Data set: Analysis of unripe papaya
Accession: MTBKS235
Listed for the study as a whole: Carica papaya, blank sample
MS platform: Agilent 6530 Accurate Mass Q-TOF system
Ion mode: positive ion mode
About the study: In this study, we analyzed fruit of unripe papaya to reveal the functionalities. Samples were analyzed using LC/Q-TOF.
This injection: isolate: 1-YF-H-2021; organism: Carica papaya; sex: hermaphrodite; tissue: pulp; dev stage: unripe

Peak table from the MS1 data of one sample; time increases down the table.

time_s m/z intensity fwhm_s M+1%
120 768.241 1.7e3 3 57
120 275.097 1.6e3 2 -
120 216.084 1.5e3 2 -
120 435.635 1.3e3 3 49
120 687.209 3.2e3 4 -
120 704.709 2.9e3 5 -
120 526.664 1.8e3 3 -
120 703.191 1.4e3 4 -
120 695.203 1.3e3 4 -
121 544.134 3.5e3 4 -
121 355.109 3.1e3 4 -
121 505.185 3.0e3 4 25
121 200.089 2.7e3 3 -
121 777.247 2.4e3 4 -
121 666.238 2.3e3 3 -
121 542.142 2.2e3 6 -
121 255.102 1.7e3 3 -
121 366.115 1.3e3 4 -
121 221.025 3.4e3 9 -
121 293.100 2.7e3 1 -
121 367.163 2.6e3 3 -
121 86.032 2.2e3 8 -
121 118.084 2.2e3 3 -
121 189.086 2.1e3 5 -
121 487.164 1.9e3 4 -
121 846.303 1.6e3 3 40
121 243.027 1.5e3 5 -
121 516.159 1.4e3 4 -
121 793.218 1.3e3 4 74
121 132.060 1.3e3 2 -
121 223.060 4.1e3 4 -
121 712.695 2.4e3 5 31
121 435.132 2.1e3 5 -
121 622.171 1.9e3 2 -
121 687.716 1.7e3 4 -
121 243.084 1.6e3 2 -
121 217.077 1.6e3 6 -
121 785.231 1.4e3 4 97
121 161.092 4.0e3 5 -
121 370.082 4.0e3 7 41
121 117.029 3.4e3 3 -
121 533.653 2.8e3 7 -
121 254.068 2.4e3 6 -
121 81.034 2.1e3 7 -
121 254.115 1.5e3 2 -
122 55.019 2.9e3 5 -
122 57.034 1.7e3 6 -
122 323.142 3.7e3 5 -
122 118.081 1.9e3 3 -
122 275.091 1.7e3 2 -
122 151.038 1.3e3 4 -
122 837.127 3.4e3 8 -
122 308.106 2.8e3 6 -
122 367.168 2.7e3 2 -
122 363.609 1.4e3 2 -
123 178.062 2.1e3 2 -
123 458.181 3.5e3 3 -
123 147.026 3.0e3 3 -
123 371.099 2.9e3 6 -
123 739.153 1.9e3 8 -
123 324.132 1.9e3 4 -
123 254.120 1.7e3 1 -
123 198.208 1.6e3 7 -
123 275.990 1.4e3 2 -
123 821.152 2.7e3 9 -
123 464.067 1.9e3 7 -
123 607.209 1.8e3 6 -
123 274.584 1.4e3 5 -
124 176.215 3.3e3 5 -
124 707.204 2.1e3 4 44
124 624.229 2.0e3 6 -
124 289.558 1.7e3 5 -
124 577.098 1.5e3 3 -
124 113.079 2.3e3 6 -
124 71.065 1.7e3 6 -
124 206.098 1.4e3 2 -
124 324.128 2.0e3 3 -
124 283.589 1.7e3 3 -
124 322.124 1.7e3 5 -
124 323.136 3.5e3 3 -
124 157.096 3.3e3 5 -
124 495.013 2.9e3 6 26
124 645.158 1.3e3 6 -
124 187.095 1.3e3 2 -
125 513.115 2.6e3 3 -
125 428.094 2.0e3 1 -
125 281.572 1.9e3 10 -
125 577.108 1.7e3 2 -
125 295.010 1.7e3 3 -
125 209.128 1.5e3 2 -
125 275.156 3.6e3 8 -
125 414.044 3.4e3 5 -
125 379.092 2.3e3 4 -
125 384.091 1.6e3 3 -
125 189.073 1.4e3 2 -
125 397.041 1.3e3 5 -
125 257.146 1.3e3 7 -
125 414.050 3.1e3 5 -
125 208.035 2.3e3 5 -
125 158.080 3.2e3 10 -
